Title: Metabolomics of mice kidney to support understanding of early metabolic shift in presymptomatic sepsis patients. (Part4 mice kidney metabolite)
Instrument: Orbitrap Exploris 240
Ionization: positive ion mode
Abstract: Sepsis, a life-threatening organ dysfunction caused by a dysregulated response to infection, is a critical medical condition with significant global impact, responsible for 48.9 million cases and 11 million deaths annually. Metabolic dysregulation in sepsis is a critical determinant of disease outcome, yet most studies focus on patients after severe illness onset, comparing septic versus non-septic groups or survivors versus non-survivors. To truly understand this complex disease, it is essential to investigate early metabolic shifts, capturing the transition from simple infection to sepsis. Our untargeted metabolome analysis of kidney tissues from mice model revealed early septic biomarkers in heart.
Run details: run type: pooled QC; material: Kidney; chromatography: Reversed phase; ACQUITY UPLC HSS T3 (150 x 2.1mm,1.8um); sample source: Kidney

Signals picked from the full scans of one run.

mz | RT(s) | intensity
834.216 | 556 | 1.8e6
834.275 | 556 | 1.6e6
709.485 | 556 | 1.6e6
292.248 | 556 | 1.5e6
709.436 | 556 | 1.3e6
789.204 | 556 | 1.2e6
886.354 | 556 | 1.2e6
886.543 | 556 | 1.1e6
394.280 | 556 | 1.1e6
788.261 | 556 | 1.1e6
465.249 | 556 | 1.1e6
835.686 | 556 | 9.7e5
487.231 | 556 | 9.5e5
746.879 | 556 | 8.8e5
749.403 | 556 | 8.4e5
788.980 | 556 | 7.7e5
363.311 | 556 | 7.0e5
945.242 | 556 | 6.8e5
710.383 | 556 | 6.7e5
886.105 | 556 | 6.7e5
887.600 | 556 | 6.4e5
675.366 | 556 | 6.3e5
745.456 | 556 | 5.9e5
746.931 | 556 | 5.6e5
837.446 | 556 | 5.4e5
835.390 | 556 | 5.4e5
833.981 | 556 | 5.3e5
945.109 | 556 | 5.0e5
745.617 | 556 | 4.5e5
318.245 | 556 | 4.3e5
745.514 | 556 | 4.1e5
323.200 | 556 | 4.0e5
888.045 | 556 | 3.8e5
109.101 | 556 | 3.6e5
372.348 | 556 | 3.5e5
836.801 | 556 | 3.5e5
503.205 | 556 | 3.4e5
750.505 | 556 | 3.3e5
385.292 | 556 | 3.2e5
745.717 | 556 | 3.1e5
709.285 | 556 | 2.0e6
787.816 | 556 | 1.8e6
834.452 | 556 | 1.7e6
746.405 | 556 | 1.7e6
709.135 | 556 | 1.4e6
886.291 | 556 | 1.4e6
746.773 | 556 | 1.2e6
709.085 | 556 | 8.5e5
790.977 | 556 | 7.9e5
749.454 | 556 | 6.7e5
788.372 | 556 | 6.2e5
792.591 | 556 | 5.3e5
675.747 | 556 | 4.9e5
750.663 | 556 | 4.5e5
751.767 | 556 | 4.0e5
887.728 | 556 | 4.0e5
301.218 | 556 | 3.8e5
745.823 | 556 | 3.8e5
95.085 | 556 | 3.6e5
886.916 | 556 | 3.4e5
748.929 | 556 | 3.3e5
415.210 | 556 | 3.2e5
709.336 | 557 | 1.9e6
886.228 | 557 | 1.2e6
191.179 | 557 | 8.7e5
675.462 | 557 | 8.3e5
945.509 | 557 | 8.1e5
710.234 | 557 | 5.8e5
747.982 | 557 | 5.8e5
834.628 | 557 | 5.7e5
792.143 | 557 | 3.2e5
834.098 | 558 | 1.2e6
788.205 | 558 | 1.2e6
746.352 | 558 | 1.2e6
268.227 | 558 | 9.9e5
835.628 | 558 | 6.3e5
788.428 | 558 | 4.8e5
676.700 | 558 | 3.6e5
233.190 | 558 | 3.4e5
790.031 | 558 | 3.2e5
886.417 | 558 | 1.1e6
747.877 | 558 | 9.5e5
789.426 | 558 | 5.3e5
791.034 | 558 | 5.2e5
713.382 | 558 | 2.8e5
789.147 | 559 | 8.0e5
373.306 | 559 | 7.0e5
789.038 | 559 | 6.1e5
710.434 | 559 | 5.4e5
749.294 | 559 | 5.0e5
711.832 | 559 | 4.0e5
747.930 | 559 | 3.9e5
888.915 | 559 | 3.0e5
790.535 | 560 | 2.5e5
429.319 | 560 | 7.0e5
531.258 | 560 | 6.1e5
711.883 | 560 | 3.2e5
387.274 | 561 | 5.2e5
793.594 | 562 | 2.8e5
247.227 | 563 | 4.2e5
548.347 | 564 | 1.6e6
473.345 | 564 | 2.6e5
748.823 | 564 | 2.5e5
422.312 | 565 | 1.7e6
405.285 | 565 | 6.8e5
402.339 | 565 | 2.9e5
267.268 | 565 | 2.9e5
390.358 | 566 | 5.1e5
271.190 | 566 | 3.7e5
344.226 | 566 | 3.3e5
397.272 | 566 | 1.7e6
739.607 | 567 | 4.9e5
697.432 | 567 | 4.3e5
719.445 | 567 | 2.6e5
371.327 | 568 | 1.2e6
393.309 | 568 | 2.7e5
592.373 | 568 | 1.4e6
675.419 | 568 | 5.9e5
653.406 | 569 | 9.7e5
398.275 | 569 | 3.7e5
631.393 | 569 | 1.2e6
609.380 | 570 | 1.4e6
587.367 | 571 | 1.6e6
258.243 | 571 | 9.3e5
556.442 | 571 | 1.5e6
636.399 | 571 | 1.1e6
565.354 | 572 | 1.8e6
403.233 | 573 | 2.1e6
107.070 | 573 | 1.0e6
425.215 | 573 | 9.3e5
329.160 | 573 | 7.9e5
543.340 | 573 | 1.9e6
280.225 | 573 | 2.5e5
521.327 | 574 | 2.2e6
680.426 | 574 | 7.8e5
600.468 | 574 | 6.8e5
433.274 | 574 | 3.8e5
440.358 | 574 | 2.8e5
484.385 | 574 | 2.5e5
499.314 | 575 | 2.0e6
291.253 | 575 | 9.4e5
494.324 | 575 | 4.4e5
308.280 | 575 | 3.7e5
396.332 | 575 | 2.6e5
284.331 | 575 | 6.3e5
477.301 | 576 | 1.5e6
936.568 | 576 | 4.6e5
724.452 | 576 | 4.1e5
285.206 | 577 | 1.5e6
455.288 | 577 | 9.8e5
892.543 | 577 | 7.5e5
330.337 | 577 | 6.1e5
325.199 | 577 | 2.1e6
341.172 | 577 | 2.6e5
848.516 | 578 | 1.1e6
593.442 | 579 | 2.5e5
804.490 | 579 | 1.2e6
422.311 | 579 | 1.1e6
375.290 | 579 | 4.0e5
760.464 | 580 | 1.4e6
405.285 | 580 | 8.4e5
397.304 | 580 | 3.0e5
309.204 | 581 | 2.0e6
217.143 | 581 | 1.7e6
203.128 | 581 | 1.4e6
185.117 | 581 | 9.6e5
231.159 | 581 | 7.2e5
716.437 | 581 | 1.1e6
496.306 | 581 | 2.5e5
672.411 | 582 | 9.9e5
628.385 | 583 | 8.1e5
318.264 | 583 | 7.2e5
584.359 | 584 | 5.3e5
372.347 | 585 | 3.8e5
540.332 | 585 | 3.6e5
444.362 | 585 | 5.7e5
227.201 | 589 | 2.7e5
214.217 | 592 | 2.5e5
343.332 | 594 | 7.1e5
285.242 | 598 | 3.2e5
571.429 | 598 | 2.5e5
463.131 | 599 | 1.3e6
371.101 | 599 | 4.2e5
297.083 | 599 | 3.6e5
480.157 | 599 | 3.6e5
445.120 | 599 | 3.3e5
402.358 | 602 | 1.9e6
542.322 | 602 | 4.7e5
272.258 | 603 | 1.3e6
353.230 | 603 | 3.5e5
294.240 | 603 | 2.9e5
228.232 | 609 | 9.2e5
299.258 | 612 | 6.8e5
313.274 | 612 | 4.6e5
261.242 | 615 | 5.6e5
568.340 | 616 | 2.6e5
363.172 | 617 | 6.8e5
385.154 | 617 | 4.4e5
194.115 | 618 | 4.5e5
283.263 | 618 | 3.5e5
